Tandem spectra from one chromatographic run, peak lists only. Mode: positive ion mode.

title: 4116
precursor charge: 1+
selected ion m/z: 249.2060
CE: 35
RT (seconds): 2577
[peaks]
173.0669 -> 999, 114.9756 -> 359, 117.0598 -> 108, 231.0784 -> 73
174.9711 -> 63, 101.0123 -> 56

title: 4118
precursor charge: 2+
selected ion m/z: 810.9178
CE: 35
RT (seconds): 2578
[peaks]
736.3825 -> 999, 737.0034 -> 692, 679.8678 -> 537, 680.4776 -> 349
788.1219 -> 306, 1164.5449 -> 264, 722.6554 -> 232, 1165.5505 -> 146
665.8941 -> 137, 793.1841 -> 134, 1065.4690 -> 118, 1221.5388 -> 116
666.5337 -> 96, 1222.5442 -> 84, 994.4384 -> 82, 727.7277 -> 79
801.6406 -> 65, 793.9855 -> 53

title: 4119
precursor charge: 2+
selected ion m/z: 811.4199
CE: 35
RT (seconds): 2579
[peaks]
736.7260 -> 999, 680.1677 -> 463, 737.5344 -> 214, 788.2796 -> 184
1165.5579 -> 157, 1164.5297 -> 131, 681.0157 -> 114, 666.5174 -> 108
722.7299 -> 105, 794.1063 -> 68, 1065.5637 -> 66, 1222.5808 -> 64
793.2982 -> 63, 801.7885 -> 60, 1066.5219 -> 55, 1221.5204 -> 55
789.0495 -> 52, 665.8646 -> 42

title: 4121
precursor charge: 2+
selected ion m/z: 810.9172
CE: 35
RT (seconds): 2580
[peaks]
736.3569 -> 999, 680.0620 -> 847, 737.0117 -> 713, 1164.5312 -> 295
788.0980 -> 287, 666.0941 -> 227, 793.3685 -> 187, 1165.5525 -> 154
722.4590 -> 132, 1221.5752 -> 126, 1065.4596 -> 120, 728.0275 -> 82
723.0786 -> 82, 681.0168 -> 71, 1222.5355 -> 68, 1066.5281 -> 66
994.4515 -> 65, 801.7232 -> 48

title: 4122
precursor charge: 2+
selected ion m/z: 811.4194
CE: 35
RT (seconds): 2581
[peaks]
736.6868 -> 999, 680.1817 -> 462, 737.4978 -> 304, 788.2654 -> 194
1165.5803 -> 157, 681.0022 -> 139, 723.0612 -> 134, 666.1561 -> 133
1164.4961 -> 122, 794.0468 -> 67, 1222.5621 -> 66, 793.1840 -> 65
1066.5782 -> 58, 1065.5012 -> 57, 789.0633 -> 57, 727.8323 -> 55
1221.6133 -> 52, 1166.5857 -> 49

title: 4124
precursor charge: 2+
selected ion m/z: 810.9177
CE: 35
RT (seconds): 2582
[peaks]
736.5712 -> 999, 680.0693 -> 539, 1164.5491 -> 175, 722.6299 -> 154
666.1089 -> 147, 787.8547 -> 111, 793.2136 -> 95, 788.5095 -> 91
1165.5513 -> 90, 737.4145 -> 88, 1065.4749 -> 86, 1221.5527 -> 85
680.9437 -> 51, 727.5953 -> 48, 1222.6484 -> 47, 994.3931 -> 37
801.8647 -> 37, 1066.4760 -> 34

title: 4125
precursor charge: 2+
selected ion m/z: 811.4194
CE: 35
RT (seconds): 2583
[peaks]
736.6706 -> 999, 680.4929 -> 395, 737.5009 -> 274, 679.8144 -> 234
788.5626 -> 176, 722.7549 -> 164, 1164.5718 -> 143, 666.2036 -> 142
1165.5762 -> 142, 793.6288 -> 93, 801.7839 -> 72, 1222.5947 -> 68
787.7913 -> 63, 1221.5745 -> 62, 1065.4772 -> 54, 1066.5319 -> 52
667.0198 -> 51, 727.6437 -> 50

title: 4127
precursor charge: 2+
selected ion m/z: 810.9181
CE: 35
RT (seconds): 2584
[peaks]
736.6435 -> 999, 679.8470 -> 322, 680.5073 -> 221, 788.1924 -> 185
1164.5273 -> 168, 1165.5803 -> 85, 793.1766 -> 83, 665.8810 -> 80
722.4033 -> 76, 1221.5468 -> 75, 1065.4717 -> 73, 723.0421 -> 65
666.5081 -> 63, 727.6667 -> 45, 1222.5969 -> 40, 994.4658 -> 39
801.7021 -> 39, 794.0192 -> 36

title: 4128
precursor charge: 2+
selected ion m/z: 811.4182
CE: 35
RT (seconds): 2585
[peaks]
736.6534 -> 999, 680.1484 -> 513, 788.1842 -> 190, 1164.5095 -> 157
666.1383 -> 147, 737.4999 -> 146, 1165.5793 -> 107, 723.1015 -> 81
681.0144 -> 74, 793.2188 -> 72, 1065.4646 -> 68, 1221.5884 -> 67
722.4435 -> 62, 801.7377 -> 60, 1222.6152 -> 44, 794.0206 -> 42
727.7892 -> 41, 994.4598 -> 39

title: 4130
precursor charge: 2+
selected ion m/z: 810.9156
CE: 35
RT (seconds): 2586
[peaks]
736.5797 -> 999, 679.8690 -> 325, 680.4722 -> 213, 1164.5275 -> 173
722.6133 -> 138, 787.8735 -> 116, 788.5310 -> 103, 1165.5255 -> 96
1065.5012 -> 95, 793.5727 -> 92, 665.8741 -> 82, 666.4872 -> 68
1221.5684 -> 65, 737.4678 -> 60, 727.7632 -> 49, 1222.6056 -> 45
994.4503 -> 40, 1066.5189 -> 39

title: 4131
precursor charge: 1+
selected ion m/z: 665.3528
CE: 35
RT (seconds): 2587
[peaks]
453.2666 -> 999

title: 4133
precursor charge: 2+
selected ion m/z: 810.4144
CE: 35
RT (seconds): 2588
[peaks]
736.5842 -> 999, 680.0346 -> 516, 788.1130 -> 182, 1164.5348 -> 177
666.1147 -> 145, 722.6475 -> 145, 1165.5342 -> 91, 1065.4999 -> 78
1221.5929 -> 71, 737.4528 -> 70, 727.7053 -> 50, 680.9462 -> 47
1222.6204 -> 45, 793.3810 -> 41, 1066.5228 -> 38, 801.6929 -> 35
994.4248 -> 35

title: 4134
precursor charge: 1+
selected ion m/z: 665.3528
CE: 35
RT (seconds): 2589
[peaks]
453.2484 -> 999

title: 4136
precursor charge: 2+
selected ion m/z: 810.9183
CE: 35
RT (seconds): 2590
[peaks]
736.5931 -> 999, 680.0480 -> 541, 1164.4995 -> 187, 788.1002 -> 183
666.1064 -> 154, 1165.5452 -> 107, 722.4165 -> 99, 737.4551 -> 84
1221.5427 -> 78, 1065.4602 -> 67, 793.5736 -> 64, 723.0928 -> 52
680.9897 -> 44, 1222.5991 -> 39, 728.0181 -> 38, 792.7981 -> 37
1066.4624 -> 36, 994.4534 -> 32

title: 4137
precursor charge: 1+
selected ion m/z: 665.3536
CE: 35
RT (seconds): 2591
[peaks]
453.2360 -> 999

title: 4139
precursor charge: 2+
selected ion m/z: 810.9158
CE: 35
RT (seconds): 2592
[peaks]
736.6241 -> 999, 679.8209 -> 282, 680.4697 -> 234, 788.1199 -> 168
1164.4893 -> 162, 666.1292 -> 142, 722.5815 -> 123, 1165.5425 -> 89
793.5698 -> 78, 1065.4335 -> 72, 1221.5847 -> 69, 727.6474 -> 55
994.4056 -> 45, 1222.5708 -> 41

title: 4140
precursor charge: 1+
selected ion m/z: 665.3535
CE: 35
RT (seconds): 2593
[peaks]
453.2183 -> 999

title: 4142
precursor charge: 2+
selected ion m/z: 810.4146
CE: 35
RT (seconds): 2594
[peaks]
736.3465 -> 999, 736.9699 -> 956, 679.8703 -> 630, 680.5016 -> 416
1164.5389 -> 296, 722.6586 -> 227, 787.9157 -> 182, 665.8638 -> 177
793.5934 -> 163, 1165.5210 -> 153, 788.5168 -> 142, 1065.4897 -> 130
1221.5142 -> 129, 666.4994 -> 124, 1222.5366 -> 76, 727.6893 -> 74
994.4470 -> 72, 801.7104 -> 70

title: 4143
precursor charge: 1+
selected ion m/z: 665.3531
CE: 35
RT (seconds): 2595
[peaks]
453.2429 -> 999

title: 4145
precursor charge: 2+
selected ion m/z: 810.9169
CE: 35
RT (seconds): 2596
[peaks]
736.3166 -> 999, 736.9755 -> 860, 679.8165 -> 547, 680.4617 -> 423
788.1015 -> 356, 1164.4996 -> 314, 722.7017 -> 293, 1165.5134 -> 152
665.9053 -> 143, 793.5884 -> 143, 1221.5806 -> 143, 1065.4631 -> 143
666.5149 -> 106, 727.6827 -> 98, 1222.5791 -> 72, 801.7057 -> 63
994.4608 -> 61, 1066.4822 -> 55

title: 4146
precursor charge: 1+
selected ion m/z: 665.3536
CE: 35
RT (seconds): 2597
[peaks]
453.2439 -> 999

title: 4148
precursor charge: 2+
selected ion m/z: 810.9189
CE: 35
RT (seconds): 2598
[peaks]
736.5691 -> 999, 679.8527 -> 341, 680.5552 -> 248, 1164.5446 -> 168
722.5756 -> 122, 787.8417 -> 95, 1165.5701 -> 89, 788.5533 -> 84
737.4589 -> 82, 665.8583 -> 80, 1065.4945 -> 80, 1221.5535 -> 77
793.2816 -> 70, 666.5370 -> 66, 1222.6201 -> 49, 727.7199 -> 46
801.6562 -> 42, 1066.4802 -> 40

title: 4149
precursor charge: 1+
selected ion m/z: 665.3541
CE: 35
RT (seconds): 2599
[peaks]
453.2463 -> 999

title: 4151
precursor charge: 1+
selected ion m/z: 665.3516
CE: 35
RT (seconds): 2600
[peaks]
453.2319 -> 999

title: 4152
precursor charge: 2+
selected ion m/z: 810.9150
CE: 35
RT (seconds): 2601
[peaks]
736.3768 -> 999, 680.0607 -> 867, 736.9999 -> 694, 1164.4740 -> 310
788.1363 -> 305, 666.0814 -> 235, 793.1780 -> 171, 1165.5039 -> 159
1065.4532 -> 123, 722.3974 -> 119, 1221.5531 -> 109, 723.0378 -> 104
680.9827 -> 89, 1222.6038 -> 75, 801.6887 -> 71, 728.0159 -> 70
1066.5339 -> 62, 994.4557 -> 61

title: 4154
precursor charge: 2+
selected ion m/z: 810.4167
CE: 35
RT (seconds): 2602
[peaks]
736.5917 -> 999, 679.8311 -> 284, 680.4543 -> 255, 1164.5115 -> 168
788.1055 -> 166, 722.6194 -> 138, 666.0550 -> 127, 793.2226 -> 87
1165.5590 -> 85, 1065.5068 -> 73, 737.4481 -> 68, 1221.5660 -> 67
727.6851 -> 53, 994.4770 -> 44, 1222.5868 -> 41, 794.0253 -> 40
1066.5430 -> 34

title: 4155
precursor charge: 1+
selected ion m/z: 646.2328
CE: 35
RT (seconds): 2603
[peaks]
290.1760 -> 999, 334.1714 -> 691, 540.1730 -> 578, 395.9894 -> 443
584.1877 -> 329, 234.1144 -> 186, 278.1003 -> 76

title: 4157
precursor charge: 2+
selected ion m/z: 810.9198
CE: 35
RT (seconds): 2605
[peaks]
736.5967 -> 999, 680.0710 -> 565, 788.1028 -> 186, 1164.5125 -> 171
666.0778 -> 160, 722.6758 -> 138, 1165.5717 -> 103, 793.5535 -> 92
1065.4736 -> 79, 737.4579 -> 77, 1221.5669 -> 73, 1222.5750 -> 56
681.0246 -> 54, 727.7617 -> 43, 994.4304 -> 38, 801.5031 -> 32
1066.5293 -> 30

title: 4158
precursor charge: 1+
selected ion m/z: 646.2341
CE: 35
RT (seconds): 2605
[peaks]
290.1667 -> 999, 334.1274 -> 699, 540.1526 -> 590, 395.9550 -> 468
584.0789 -> 352, 234.1722 -> 160, 278.1802 -> 80

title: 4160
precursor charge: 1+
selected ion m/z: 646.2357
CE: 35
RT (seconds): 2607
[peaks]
290.1601 -> 999, 334.2192 -> 668, 540.1593 -> 526, 395.9771 -> 403
584.1263 -> 348, 234.0939 -> 178, 278.0798 -> 63

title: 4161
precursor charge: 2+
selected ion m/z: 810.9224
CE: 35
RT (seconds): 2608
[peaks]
736.5806 -> 999, 680.0809 -> 482, 788.0944 -> 206, 1164.5212 -> 163
666.0838 -> 154, 722.6243 -> 143, 1165.5615 -> 99, 737.4440 -> 78
1065.4435 -> 77, 793.1619 -> 75, 1221.5264 -> 65, 680.9452 -> 46
727.7357 -> 46, 1222.6327 -> 45, 1066.5273 -> 43, 801.7573 -> 37
994.4385 -> 35

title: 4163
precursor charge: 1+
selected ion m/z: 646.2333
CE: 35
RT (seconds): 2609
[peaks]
290.1688 -> 999, 334.1430 -> 845, 540.1501 -> 546, 396.0664 -> 494
584.0798 -> 397, 234.0844 -> 179, 278.0821 -> 76

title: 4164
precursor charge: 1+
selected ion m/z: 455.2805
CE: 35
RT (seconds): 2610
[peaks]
251.0589 -> 999, 233.1710 -> 98, 205.1956 -> 96, 195.0582 -> 44

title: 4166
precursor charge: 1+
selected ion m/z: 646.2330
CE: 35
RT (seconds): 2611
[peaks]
290.1791 -> 999, 334.1526 -> 769, 540.1677 -> 556, 396.0406 -> 488
584.0674 -> 372, 234.0894 -> 180, 278.1180 -> 88

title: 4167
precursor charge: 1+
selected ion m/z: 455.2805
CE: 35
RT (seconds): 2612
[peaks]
251.0895 -> 999, 233.1393 -> 93, 205.1481 -> 92, 195.0802 -> 36
217.1968 -> 36

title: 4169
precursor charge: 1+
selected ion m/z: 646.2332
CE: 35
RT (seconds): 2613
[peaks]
290.1713 -> 999, 334.1310 -> 773, 540.2316 -> 488, 395.9538 -> 462
584.0652 -> 341, 234.1870 -> 178, 278.1193 -> 75

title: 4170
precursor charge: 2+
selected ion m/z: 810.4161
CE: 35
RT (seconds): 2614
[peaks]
736.5813 -> 999, 680.0637 -> 503, 788.1429 -> 200, 1164.5449 -> 183
666.0502 -> 123, 1165.5278 -> 103, 737.4611 -> 95, 722.4399 -> 87
793.1562 -> 82, 1221.5549 -> 77, 1065.4880 -> 75, 723.0593 -> 71
680.9786 -> 49, 727.7328 -> 42, 994.4573 -> 40, 801.7083 -> 39
1222.6035 -> 34, 1066.4802 -> 33

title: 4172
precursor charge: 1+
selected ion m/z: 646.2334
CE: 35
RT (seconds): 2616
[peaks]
290.2407 -> 999, 334.2062 -> 859, 395.9799 -> 524, 540.2121 -> 465
584.0333 -> 383, 234.1245 -> 182, 278.0765 -> 85

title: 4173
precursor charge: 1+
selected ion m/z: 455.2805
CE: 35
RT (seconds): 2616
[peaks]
251.0918 -> 999, 233.0880 -> 93, 205.2289 -> 93, 217.1923 -> 37
195.0909 -> 35

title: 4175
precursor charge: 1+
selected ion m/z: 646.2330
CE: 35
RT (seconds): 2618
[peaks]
290.1624 -> 999, 334.2252 -> 848, 395.9867 -> 532, 540.1227 -> 433
584.0713 -> 354, 234.1913 -> 178, 278.0935 -> 83

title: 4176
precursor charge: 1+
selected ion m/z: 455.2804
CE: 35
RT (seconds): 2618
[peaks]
251.1059 -> 999, 233.1089 -> 91, 217.2128 -> 39, 195.0775 -> 33

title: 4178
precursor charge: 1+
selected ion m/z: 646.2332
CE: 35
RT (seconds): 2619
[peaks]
290.1608 -> 999, 334.1428 -> 910, 396.0750 -> 586, 540.1086 -> 507
584.2336 -> 361, 234.0977 -> 192, 278.0884 -> 85, 583.6286 -> 39

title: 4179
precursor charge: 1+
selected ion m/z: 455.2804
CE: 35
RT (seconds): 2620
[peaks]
251.1026 -> 999, 205.2372 -> 100, 233.1100 -> 83, 217.1832 -> 43

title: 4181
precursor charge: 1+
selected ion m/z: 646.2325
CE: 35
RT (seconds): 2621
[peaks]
290.1387 -> 999, 334.1716 -> 921, 540.1201 -> 539, 396.0899 -> 531
584.0772 -> 384, 234.1991 -> 202, 278.0591 -> 99, 217.0044 -> 39

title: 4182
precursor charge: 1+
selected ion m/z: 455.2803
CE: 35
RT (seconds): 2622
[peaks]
251.0749 -> 999, 205.2096 -> 95, 233.1813 -> 89, 217.2218 -> 43
195.0602 -> 31

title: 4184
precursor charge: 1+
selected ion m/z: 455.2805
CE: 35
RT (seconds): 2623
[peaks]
251.0764 -> 999, 233.1750 -> 92, 205.1842 -> 92, 217.2512 -> 42
195.1558 -> 31

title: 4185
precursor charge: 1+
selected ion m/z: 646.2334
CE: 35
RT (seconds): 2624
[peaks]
290.1791 -> 999, 334.1120 -> 863, 540.1537 -> 613, 395.9883 -> 513
584.0690 -> 398, 234.0808 -> 204, 278.0606 -> 98, 217.1338 -> 37

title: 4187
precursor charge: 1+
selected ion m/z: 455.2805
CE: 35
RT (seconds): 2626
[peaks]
251.0962 -> 999, 233.1724 -> 89, 217.2001 -> 41

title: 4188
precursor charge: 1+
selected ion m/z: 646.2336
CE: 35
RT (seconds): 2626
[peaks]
290.2299 -> 999, 334.1108 -> 806, 540.1509 -> 593, 395.9838 -> 465
584.2004 -> 376, 234.1446 -> 200, 278.1593 -> 84, 217.1473 -> 31

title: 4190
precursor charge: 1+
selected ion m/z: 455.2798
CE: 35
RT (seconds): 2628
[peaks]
251.0615 -> 999, 233.1832 -> 97, 205.1868 -> 94, 217.2259 -> 37
195.0632 -> 31

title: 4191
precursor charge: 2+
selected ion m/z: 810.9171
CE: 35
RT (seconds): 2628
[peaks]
736.3530 -> 999, 737.0209 -> 752, 679.8331 -> 549, 680.4785 -> 372
788.1457 -> 282, 1164.4829 -> 235, 666.0798 -> 215, 722.4693 -> 165
1165.4989 -> 158, 1221.5624 -> 123, 1065.4542 -> 120, 723.1157 -> 88
793.4698 -> 79, 792.8619 -> 73, 994.4783 -> 71, 727.6830 -> 64
801.6822 -> 62, 1222.5823 -> 60

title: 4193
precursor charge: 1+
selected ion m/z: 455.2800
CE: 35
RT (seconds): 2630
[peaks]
251.0965 -> 999, 233.1947 -> 89, 205.1880 -> 87, 217.2236 -> 47

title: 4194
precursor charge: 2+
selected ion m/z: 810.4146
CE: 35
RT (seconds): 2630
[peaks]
736.5950 -> 999, 680.0864 -> 571, 788.1282 -> 186, 1164.5001 -> 174
722.6275 -> 139, 666.1074 -> 129, 1165.5840 -> 90, 793.0919 -> 87
737.4736 -> 81, 1221.5774 -> 73, 1065.4832 -> 70, 1222.6051 -> 46
994.4341 -> 46, 680.9706 -> 43, 1066.4711 -> 40

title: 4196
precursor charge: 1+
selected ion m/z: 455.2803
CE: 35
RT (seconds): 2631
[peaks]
251.0825 -> 999, 233.1765 -> 97, 217.2628 -> 40

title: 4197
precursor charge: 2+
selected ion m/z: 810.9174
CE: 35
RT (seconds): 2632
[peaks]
736.3820 -> 999, 737.0058 -> 712, 679.8711 -> 519, 680.5071 -> 336
1164.4933 -> 294, 788.1183 -> 288, 666.0738 -> 201, 1165.5018 -> 170
722.4724 -> 150, 1065.4919 -> 136, 1221.5698 -> 129, 723.0737 -> 92
793.4498 -> 88, 994.4509 -> 78, 1222.6415 -> 72, 1066.4841 -> 68
728.0746 -> 61, 792.7394 -> 51

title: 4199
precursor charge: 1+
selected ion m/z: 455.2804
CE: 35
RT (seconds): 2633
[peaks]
251.0844 -> 999, 233.1192 -> 100, 205.2285 -> 95, 217.1897 -> 42

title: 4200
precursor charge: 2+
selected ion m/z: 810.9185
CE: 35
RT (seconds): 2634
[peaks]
736.3782 -> 999, 736.9830 -> 652, 679.8500 -> 499, 680.5068 -> 366
1164.5510 -> 269, 666.1181 -> 210, 787.8754 -> 171, 788.5230 -> 159
722.4293 -> 152, 1165.5704 -> 143, 1065.4700 -> 135, 793.5473 -> 112
1221.5586 -> 106, 723.0627 -> 97, 727.6248 -> 78, 1222.5781 -> 74
994.4473 -> 63, 1066.5409 -> 63

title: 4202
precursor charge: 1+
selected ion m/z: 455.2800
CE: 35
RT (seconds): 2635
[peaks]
251.1243 -> 999, 205.2262 -> 100, 233.1720 -> 95, 217.2000 -> 47

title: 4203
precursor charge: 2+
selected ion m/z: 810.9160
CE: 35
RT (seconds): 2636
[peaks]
736.3669 -> 999, 736.9962 -> 831, 679.7884 -> 507, 680.4904 -> 453
1164.5295 -> 323, 666.0631 -> 245, 1165.5500 -> 174, 722.4534 -> 171
787.8848 -> 161, 788.6304 -> 151, 793.6166 -> 126, 1065.4899 -> 125
1221.5276 -> 124, 723.0652 -> 103, 727.6879 -> 91, 1222.5774 -> 72
994.4722 -> 69, 1066.5137 -> 68

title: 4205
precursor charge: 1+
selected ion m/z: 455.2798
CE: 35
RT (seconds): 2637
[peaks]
251.0899 -> 999, 205.1703 -> 97, 233.0894 -> 94, 217.1992 -> 38

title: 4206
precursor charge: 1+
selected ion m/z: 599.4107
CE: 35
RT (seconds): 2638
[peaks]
221.2225 -> 999, 581.3746 -> 398, 391.3649 -> 373, 507.3437 -> 325
427.4368 -> 197, 299.1679 -> 134, 419.4211 -> 118, 203.2447 -> 111
247.2471 -> 97, 373.3248 -> 74, 207.1936 -> 67, 211.1900 -> 67
563.4531 -> 67, 363.2002 -> 59, 525.3418 -> 51, 287.2933 -> 50
453.3272 -> 50, 543.3674 -> 49

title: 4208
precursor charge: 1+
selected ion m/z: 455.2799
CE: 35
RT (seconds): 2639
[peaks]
251.1184 -> 999, 205.1549 -> 95, 233.1505 -> 91, 217.2601 -> 45

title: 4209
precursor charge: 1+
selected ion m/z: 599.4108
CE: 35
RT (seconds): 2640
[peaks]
221.1367 -> 999, 581.3713 -> 370, 391.2393 -> 323, 507.3542 -> 322
427.3989 -> 246, 419.3553 -> 143, 203.2435 -> 121, 299.3160 -> 119
247.1570 -> 99, 365.3904 -> 81, 211.2558 -> 59, 207.2309 -> 57
401.3778 -> 55, 363.2015 -> 53, 563.4446 -> 50, 441.2348 -> 50
209.1711 -> 50, 543.3399 -> 50

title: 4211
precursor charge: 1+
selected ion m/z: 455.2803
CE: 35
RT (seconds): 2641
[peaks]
251.0748 -> 999, 233.1272 -> 102, 205.1769 -> 94, 217.2083 -> 43

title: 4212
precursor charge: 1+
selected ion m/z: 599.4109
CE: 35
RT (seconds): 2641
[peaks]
221.1393 -> 999, 581.4011 -> 383, 391.2624 -> 329, 507.2739 -> 316
427.4328 -> 273, 419.2941 -> 132, 299.2586 -> 130, 203.1453 -> 120
247.1659 -> 94, 543.4141 -> 73, 365.3333 -> 71, 441.3401 -> 67
373.3281 -> 67, 563.4129 -> 57, 209.2270 -> 56, 555.3610 -> 55
207.2232 -> 53, 525.4313 -> 51

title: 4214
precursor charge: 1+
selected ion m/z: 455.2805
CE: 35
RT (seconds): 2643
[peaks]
251.1298 -> 999, 205.2349 -> 99, 233.1661 -> 99, 217.1924 -> 46
195.0579 -> 33

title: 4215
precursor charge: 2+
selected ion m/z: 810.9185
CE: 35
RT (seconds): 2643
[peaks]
736.5771 -> 999, 679.8260 -> 302, 680.4492 -> 284, 788.1063 -> 200
1164.4941 -> 171, 666.0320 -> 135, 1165.5811 -> 94, 793.1264 -> 91
723.0453 -> 79, 722.3996 -> 77, 1221.5267 -> 77, 737.4531 -> 76
1065.4594 -> 70, 727.7286 -> 55, 1222.5323 -> 45, 1066.5260 -> 41
994.4608 -> 41, 793.9757 -> 34

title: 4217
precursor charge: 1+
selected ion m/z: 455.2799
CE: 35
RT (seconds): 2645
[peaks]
251.0894 -> 999, 233.1868 -> 93, 205.1855 -> 93, 217.2094 -> 49
195.0549 -> 32

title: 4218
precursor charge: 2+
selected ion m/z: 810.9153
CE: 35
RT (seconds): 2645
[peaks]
736.5966 -> 999, 680.0836 -> 536, 1164.5122 -> 164, 666.0773 -> 156
722.6266 -> 145, 787.8951 -> 100, 1165.5338 -> 91, 788.5103 -> 82
793.6414 -> 79, 737.4577 -> 78, 1065.4458 -> 75, 1221.5872 -> 68
727.7545 -> 58, 994.4736 -> 45, 792.8684 -> 42, 1222.5999 -> 40
801.7252 -> 40, 1066.4657 -> 40

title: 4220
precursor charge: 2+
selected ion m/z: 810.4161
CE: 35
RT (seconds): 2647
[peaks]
736.3459 -> 999, 737.0164 -> 730, 679.8240 -> 509, 680.4514 -> 411
788.1203 -> 325, 1164.5165 -> 287, 665.8581 -> 159, 1165.5548 -> 144
1221.5431 -> 144, 722.4032 -> 140, 793.6210 -> 131, 666.4959 -> 113
1065.4750 -> 110, 723.0182 -> 108, 1222.6287 -> 80, 994.4556 -> 76
1066.5227 -> 71, 727.6412 -> 67

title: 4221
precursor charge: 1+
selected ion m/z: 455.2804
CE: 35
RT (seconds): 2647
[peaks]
251.1021 -> 999, 205.1704 -> 100, 233.1494 -> 95, 217.2148 -> 45
195.0357 -> 39

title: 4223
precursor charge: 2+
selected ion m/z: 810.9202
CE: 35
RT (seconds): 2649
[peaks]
736.5713 -> 999, 680.0649 -> 507, 788.1040 -> 183, 1164.5562 -> 177
666.1543 -> 162, 722.6443 -> 152, 1165.5819 -> 87, 1065.5171 -> 83
1221.5537 -> 71, 737.4359 -> 64, 793.5978 -> 62, 1222.5605 -> 43
994.4678 -> 39, 680.9184 -> 38, 1066.5411 -> 35, 801.6605 -> 33
728.1355 -> 31, 792.7553 -> 30

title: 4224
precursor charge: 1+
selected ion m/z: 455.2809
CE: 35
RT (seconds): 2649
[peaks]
251.1200 -> 999, 205.1418 -> 94, 233.0839 -> 86, 217.2581 -> 50
195.0949 -> 41

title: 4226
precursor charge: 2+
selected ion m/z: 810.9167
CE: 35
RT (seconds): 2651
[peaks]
736.5942 -> 999, 680.0300 -> 501, 788.0911 -> 177, 1164.5385 -> 166
722.6227 -> 154, 666.1006 -> 132, 1165.5275 -> 90, 1221.6107 -> 84
737.4572 -> 77, 793.1530 -> 72, 1065.5083 -> 61, 728.0398 -> 43
680.9163 -> 42, 1222.6174 -> 40, 994.4634 -> 38, 1066.4763 -> 36
801.6233 -> 32

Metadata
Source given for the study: Eucalyptus camaldulensis
Mass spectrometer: LTQ-FT (Thermo Fisher Scientific)
Sample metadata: tissue: leaf; isolate: KDRI2022_SE32_EC0001; organism: Eucalyptus camaldulensis
Data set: Eucalyptus camaldulensis leaf metabolite analysis
